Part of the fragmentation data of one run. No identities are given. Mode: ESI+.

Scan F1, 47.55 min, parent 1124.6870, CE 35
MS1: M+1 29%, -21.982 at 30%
864.4476;2
994.6370;3
995.5835;8
1038.4736;5
1065.5586;29
1066.5750;100
1067.5781;3
1096.6615;5
1105.6880;6
1106.6046;24

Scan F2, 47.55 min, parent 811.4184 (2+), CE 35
666.1850;12
680.2598;44
681.0110;14
723.0105;12
736.9799;100
788.5486;18
793.6609;12
1066.5454;7
1165.5677;15
1222.5110;7

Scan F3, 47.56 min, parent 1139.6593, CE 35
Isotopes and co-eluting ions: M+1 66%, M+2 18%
1010.4214;5
1053.5895;3
1081.5154;100
1082.5458;3
1111.5668;3
1121.5376;39
1122.6919;1

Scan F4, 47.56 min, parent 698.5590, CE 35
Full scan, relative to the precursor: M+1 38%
488.4847;3
518.3963;23
536.1341;3
548.7927;4
600.0004;2
600.6421;100
634.6302;5
662.6738;3
680.3378;92
681.1747;3

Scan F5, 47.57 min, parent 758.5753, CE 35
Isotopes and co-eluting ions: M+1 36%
249.0677;28
281.1184;52
478.3789;83
496.4235;59
502.2744;56
520.5862;54
573.5588;100
617.6146;90
739.5074;43
741.0273;28

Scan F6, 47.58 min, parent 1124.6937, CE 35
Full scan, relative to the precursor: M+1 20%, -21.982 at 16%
864.5264;2
994.6323;3
995.6016;7
1038.6737;4
1065.5819;24
1066.5930;100
1067.5629;3
1096.6825;3
1105.7397;6
1106.6418;28

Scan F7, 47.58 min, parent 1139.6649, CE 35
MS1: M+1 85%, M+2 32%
914.3901;1
1010.4851;4
1053.5127;3
1081.5402;100
1082.5731;4
1111.5757;2
1121.6036;42
1122.5276;1

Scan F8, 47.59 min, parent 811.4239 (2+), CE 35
666.2540;17
680.2711;45
680.9510;17
722.8927;15
736.7616;100
737.5197;30
788.5215;20
793.7135;10
1164.6298;10
1165.5367;17

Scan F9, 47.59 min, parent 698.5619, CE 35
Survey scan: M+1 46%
376.4523;2
436.4835;3
518.2958;21
536.3239;3
544.5054;3
584.3258;2
586.7521;4
600.4385;100
680.4788;86
681.6104;6

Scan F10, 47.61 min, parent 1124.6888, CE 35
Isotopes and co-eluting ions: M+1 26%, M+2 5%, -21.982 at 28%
864.4559;2
899.6013;1
949.5812;1
995.6292;6
1038.5808;4
1062.7222;1
1066.5388;100
1067.6729;3
1096.7408;3
1106.6110;23

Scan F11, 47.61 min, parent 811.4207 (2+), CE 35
666.4993;10
679.7892;7
680.4813;39
722.8294;15
736.9443;100
788.5250;18
793.6884;9
1066.4930;7
1165.5085;16
1222.5231;7

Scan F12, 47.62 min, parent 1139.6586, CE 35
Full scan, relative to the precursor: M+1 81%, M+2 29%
879.5051;1
914.4891;1
1010.5110;4
1053.5162;3
1081.5320;100
1082.5468;2
1111.6614;3
1121.6079;39
1122.5970;1

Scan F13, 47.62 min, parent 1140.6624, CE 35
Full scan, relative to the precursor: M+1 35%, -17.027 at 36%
1010.4486;1
1011.5435;4
1053.8810;2
1054.6998;3
1081.5436;35
1082.6033;100
1083.5944;2
1112.6255;3
1121.7500;17
1122.6422;41

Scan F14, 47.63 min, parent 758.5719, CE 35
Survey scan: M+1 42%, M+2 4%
281.2299;49
462.7236;54
478.4509;75
496.4071;77
502.0809;91
502.7487;27
520.1390;27
573.3173;100
575.4276;26
731.4391;27

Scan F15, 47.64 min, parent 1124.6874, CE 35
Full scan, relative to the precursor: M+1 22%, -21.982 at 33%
864.5284;2
994.5671;2
995.6223;7
1038.6357;3
1065.7715;31
1066.6396;100
1067.7046;3
1096.5239;3
1105.7330;5
1106.6372;26

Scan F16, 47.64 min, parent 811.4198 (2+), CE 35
666.1623;11
680.2894;40
681.0615;10
723.0483;12
736.9045;100
788.4846;18
793.5820;9
1066.4985;7
1164.5240;7
1165.5483;16

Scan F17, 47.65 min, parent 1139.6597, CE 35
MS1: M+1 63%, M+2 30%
879.3536;1
914.5498;1
1010.4988;4
1053.5948;2
1081.5693;100
1082.6400;4
1111.5367;3
1121.5615;37

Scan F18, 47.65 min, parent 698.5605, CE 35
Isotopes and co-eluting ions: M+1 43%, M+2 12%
443.0573;2
518.4547;21
526.4685;3
535.6562;3
564.7132;2
600.4670;100
662.5403;3
680.3969;74
681.3253;9
685.1588;2

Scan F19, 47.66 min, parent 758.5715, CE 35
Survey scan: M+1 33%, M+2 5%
249.1850;45
281.1342;53
419.0404;29
429.3027;21
478.5388;48
496.5920;55
502.3386;60
573.3589;100
617.2297;41
638.2764;22

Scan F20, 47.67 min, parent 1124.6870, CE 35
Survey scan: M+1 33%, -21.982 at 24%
864.5668;2
994.6145;2
995.5811;6
1038.6692;3
1062.7762;2
1065.8116;21
1066.6724;100
1067.6575;3
1096.5610;4
1106.5128;31

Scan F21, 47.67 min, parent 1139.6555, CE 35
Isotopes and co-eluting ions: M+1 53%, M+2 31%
879.4023;1
914.5237;2
1010.5404;4
1053.5785;3
1081.5720;100
1082.5602;3
1111.6106;3
1121.5707;41
1122.5798;2

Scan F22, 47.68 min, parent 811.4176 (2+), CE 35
666.2490;13
680.3611;71
722.9941;20
736.5513;36
737.1844;100
788.6225;24
793.7004;12
1066.4707;9
1164.6309;10
1165.5215;16

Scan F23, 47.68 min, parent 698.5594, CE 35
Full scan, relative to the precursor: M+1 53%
488.4243;3
518.3790;19
535.9866;3
552.2779;3
564.4737;4
599.7952;6
600.5095;100
662.2968;3
680.3999;76
681.4437;4

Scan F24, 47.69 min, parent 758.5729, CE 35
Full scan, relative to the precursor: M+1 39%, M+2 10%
281.1639;71
478.3567;33
479.7266;16
496.3785;53
501.1061;32
502.3889;100
573.2817;41
606.3724;20
709.4404;18
740.0681;15

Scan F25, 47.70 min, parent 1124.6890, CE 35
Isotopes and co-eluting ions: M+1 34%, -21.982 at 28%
864.4989;2
994.9443;2
995.6799;6
1038.5437;4
1062.7466;2
1066.5231;100
1067.6609;3
1096.6586;3
1106.6094;24

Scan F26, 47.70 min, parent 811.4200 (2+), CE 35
666.1683;13
680.2512;46
680.9988;17
722.9542;16
736.8535;100
737.5511;30
788.3214;12
789.0507;11
793.7156;9
1165.5779;22

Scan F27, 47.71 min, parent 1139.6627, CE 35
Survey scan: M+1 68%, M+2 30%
879.3481;1
914.5681;1
1010.4883;4
1053.5742;3
1077.5791;1
1081.5217;100
1082.6135;4
1111.4807;2
1121.5359;35

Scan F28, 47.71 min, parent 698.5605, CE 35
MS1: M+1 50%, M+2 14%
508.6007;2
518.3539;12
526.5606;2
535.8876;4
582.4603;5
591.9844;2
600.5475;100
680.4250;60
681.2498;4
686.7648;2

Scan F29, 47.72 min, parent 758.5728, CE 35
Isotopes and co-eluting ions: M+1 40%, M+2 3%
281.1643;24
291.1216;18
428.8106;32
451.8156;15
478.4341;32
496.5482;24
502.2003;100
573.4698;78
699.8074;35
740.6462;19

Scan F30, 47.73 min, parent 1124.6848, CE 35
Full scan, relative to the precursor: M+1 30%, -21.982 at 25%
864.5282;2
994.6272;3
995.6208;8
1038.6138;5
1065.8250;63
1066.6724;100
1067.6121;3
1096.6526;4
1105.8413;12
1106.6814;26

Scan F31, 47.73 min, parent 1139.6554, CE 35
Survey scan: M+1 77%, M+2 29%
914.5793;1
1010.5725;4
1053.5134;2
1077.6982;1
1081.5720;100
1082.5273;3
1111.6636;3
1121.6025;39
1122.6543;1

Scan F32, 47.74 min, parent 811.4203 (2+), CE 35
666.4074;14
679.9402;13
680.5661;40
723.0399;13
736.9284;100
788.4875;19
793.6546;7
1164.4659;7
1165.4780;18
1222.5382;7

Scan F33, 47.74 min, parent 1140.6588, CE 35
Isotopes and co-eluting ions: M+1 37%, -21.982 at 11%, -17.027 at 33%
880.1296;1
1010.5588;2
1011.6603;4
1054.4907;3
1081.6349;51
1082.5951;100
1083.5283;2
1112.5415;3
1121.7073;20
1122.6257;40

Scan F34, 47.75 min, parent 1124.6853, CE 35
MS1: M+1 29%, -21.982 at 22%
899.5840;2
994.5647;3
995.5826;6
1038.5737;4
1065.5815;30
1066.5894;100
1067.6833;4
1096.5867;4
1105.7936;9
1106.6165;23

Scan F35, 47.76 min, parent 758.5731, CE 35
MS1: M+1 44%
281.2259;44
340.8490;17
428.9632;45
478.2844;18
496.5973;41
501.7957;49
502.5302;90
573.4963;100
617.6342;59
630.4205;26

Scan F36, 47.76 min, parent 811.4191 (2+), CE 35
666.4458;21
680.1966;55
680.9281;17
722.7600;11
736.7488;100
737.4136;36
788.4949;24
793.6320;12
1164.4440;10
1165.4783;24

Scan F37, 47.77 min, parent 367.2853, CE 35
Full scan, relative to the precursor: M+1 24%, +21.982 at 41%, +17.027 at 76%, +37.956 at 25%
277.1639;4
279.2157;4
313.2918;9
317.3380;3
325.0035;4
331.3445;20
335.2905;3
339.2212;4
349.2530;100
358.7787;6

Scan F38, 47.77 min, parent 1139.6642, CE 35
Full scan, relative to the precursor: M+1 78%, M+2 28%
914.4065;1
1010.5782;4
1053.5739;4
1081.5471;100
1082.5524;4
1111.6343;4
1121.6239;41
1122.6185;1

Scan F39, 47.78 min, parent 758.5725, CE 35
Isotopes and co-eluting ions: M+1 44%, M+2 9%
281.1722;60
478.2084;49
496.4594;25
502.3960;55
503.1177;18
547.3589;41
573.5039;100
575.3652;24
629.3478;23
739.3670;16

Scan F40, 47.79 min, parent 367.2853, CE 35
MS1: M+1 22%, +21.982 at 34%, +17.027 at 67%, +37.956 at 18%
238.1028;2
275.2338;4
290.1386;2
293.3276;2
310.2553;9
321.0412;3
331.3183;35
335.4090;2
349.3117;100
359.0990;2

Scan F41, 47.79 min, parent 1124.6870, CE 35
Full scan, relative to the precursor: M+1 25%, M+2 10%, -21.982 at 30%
864.6199;2
994.6584;2
995.6398;8
1038.6443;4
1062.6868;2
1065.7903;26
1066.6667;100
1067.6531;3
1096.6995;4
1106.5190;32

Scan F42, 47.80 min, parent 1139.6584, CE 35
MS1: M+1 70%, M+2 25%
914.6420;1
1010.4396;4
1053.6145;3
1081.5577;100
1082.6334;4
1111.5798;3
1121.5842;36
1122.6433;2

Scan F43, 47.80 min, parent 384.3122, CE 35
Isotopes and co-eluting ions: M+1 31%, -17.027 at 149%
302.7881;18
315.0080;34
315.9908;92
338.2915;13
340.1729;13
349.3204;67
366.4288;42
367.1727;100
374.8746;35
375.9672;22

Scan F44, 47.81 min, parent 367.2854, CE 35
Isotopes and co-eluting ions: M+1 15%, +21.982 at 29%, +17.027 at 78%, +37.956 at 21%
236.9996;2
308.1643;4
310.2277;4
311.2186;2
321.1682;2
325.3962;2
331.2348;22
332.1886;4
335.3015;5
349.2505;100

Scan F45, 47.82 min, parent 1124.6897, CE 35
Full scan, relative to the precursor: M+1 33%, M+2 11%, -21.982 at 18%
864.4911;2
994.6053;4
995.6577;6
1038.6407;4
1065.6506;47
1066.6113;100
1067.5765;2
1096.5933;3
1105.5924;11
1106.5878;27

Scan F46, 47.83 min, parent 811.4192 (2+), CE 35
666.4561;8
679.9197;12
680.5486;35
722.9446;13
736.9433;100
788.5414;17
1066.5132;6
1164.4858;6
1165.5139;14
1222.5106;7

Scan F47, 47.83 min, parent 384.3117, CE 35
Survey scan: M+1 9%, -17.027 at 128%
302.9937;16
314.0798;11
315.1386;55
316.1082;93
324.3445;9
340.2894;10
349.3925;75
367.1959;100
374.6850;51
375.3202;12

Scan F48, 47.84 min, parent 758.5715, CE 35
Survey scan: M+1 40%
281.3005;40
341.1205;60
478.4926;69
496.1406;60
501.9628;100
502.6769;63
573.4489;73
679.1757;43
716.5585;49
740.5533;42

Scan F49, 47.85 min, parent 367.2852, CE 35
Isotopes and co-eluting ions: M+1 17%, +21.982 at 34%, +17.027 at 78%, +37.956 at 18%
237.2573;2
275.1804;2
293.3630;6
321.0111;4
331.2946;14
335.3047;2
346.3421;6
349.2421;100
353.2380;2
358.0887;2

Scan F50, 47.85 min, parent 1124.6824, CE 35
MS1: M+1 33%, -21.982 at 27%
863.4205;1
994.7288;4
995.5985;6
1038.6260;3
1065.6256;32
1066.6216;100
1067.5593;2
1096.6797;4
1105.7242;10
1106.6489;24

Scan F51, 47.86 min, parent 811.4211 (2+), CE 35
666.2158;11
680.2181;41
680.9708;14
722.7955;10
736.9393;100
788.3143;13
788.9449;7
793.6315;8
1066.4277;7
1165.4600;17

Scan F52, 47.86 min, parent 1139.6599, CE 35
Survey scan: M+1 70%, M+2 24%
914.5319;1
1010.5692;4
1053.5844;2
1077.7115;1
1081.5656;100
1082.6346;2
1111.5842;3
1121.5818;35
1122.7968;2

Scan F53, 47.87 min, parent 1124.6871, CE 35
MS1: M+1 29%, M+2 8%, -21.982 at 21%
864.5999;2
994.7460;2
995.5956;7
1038.6282;4
1062.5781;2
1065.8546;24
1066.6395;100
1067.6359;2
1096.7920;3
1106.4980;29

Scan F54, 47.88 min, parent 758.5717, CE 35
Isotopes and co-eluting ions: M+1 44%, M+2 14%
281.2233;100
341.1282;25
436.9714;15
473.4287;17
478.5005;79
496.4645;52
502.0583;44
502.7236;26
563.4025;25
573.4044;46

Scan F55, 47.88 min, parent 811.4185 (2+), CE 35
666.1370;11
680.2756;41
680.9856;17
722.7889;10
736.9526;100
788.3204;11
788.9842;8
793.5970;9
1165.5203;15
1222.5256;8

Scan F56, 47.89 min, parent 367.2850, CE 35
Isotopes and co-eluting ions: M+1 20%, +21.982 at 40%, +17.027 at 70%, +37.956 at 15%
223.2630;5
275.1313;6
305.3294;8
308.1788;9
309.3192;5
310.2299;7
318.3282;7
335.2495;11
349.2000;100
352.7758;10

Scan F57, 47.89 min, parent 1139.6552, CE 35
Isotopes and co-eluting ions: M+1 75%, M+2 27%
914.5223;2
1010.5708;4
1053.4836;2
1081.5677;100
1082.6803;4
1111.5571;3
1121.5625;38
1122.6685;1

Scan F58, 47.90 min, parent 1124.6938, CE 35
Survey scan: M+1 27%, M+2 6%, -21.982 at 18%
994.5269;2
995.6473;6
1038.6687;4
1062.7485;2
1065.6736;29
1066.6035;100
1067.6482;4
1096.6433;4
1105.8778;6
1106.6400;26

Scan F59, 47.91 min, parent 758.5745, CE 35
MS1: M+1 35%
280.9317;31
478.3419;46
496.4573;100
502.2850;65
573.4085;39
575.4784;45
618.0193;33
631.2479;20
740.2333;18
742.8514;21

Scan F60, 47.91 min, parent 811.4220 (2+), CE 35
666.2298;13
680.2024;46
681.0073;17
736.7647;100
737.4973;33
788.2617;12
789.0695;9
793.7480;8
1066.4608;8
1165.5801;22

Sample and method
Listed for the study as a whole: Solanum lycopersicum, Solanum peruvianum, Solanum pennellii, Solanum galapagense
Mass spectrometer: LTQ-FT (Thermo Fisher Scientific)
This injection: organism: Solanum peruvianum; tissue: fruit; cultivar: LA3858
Title: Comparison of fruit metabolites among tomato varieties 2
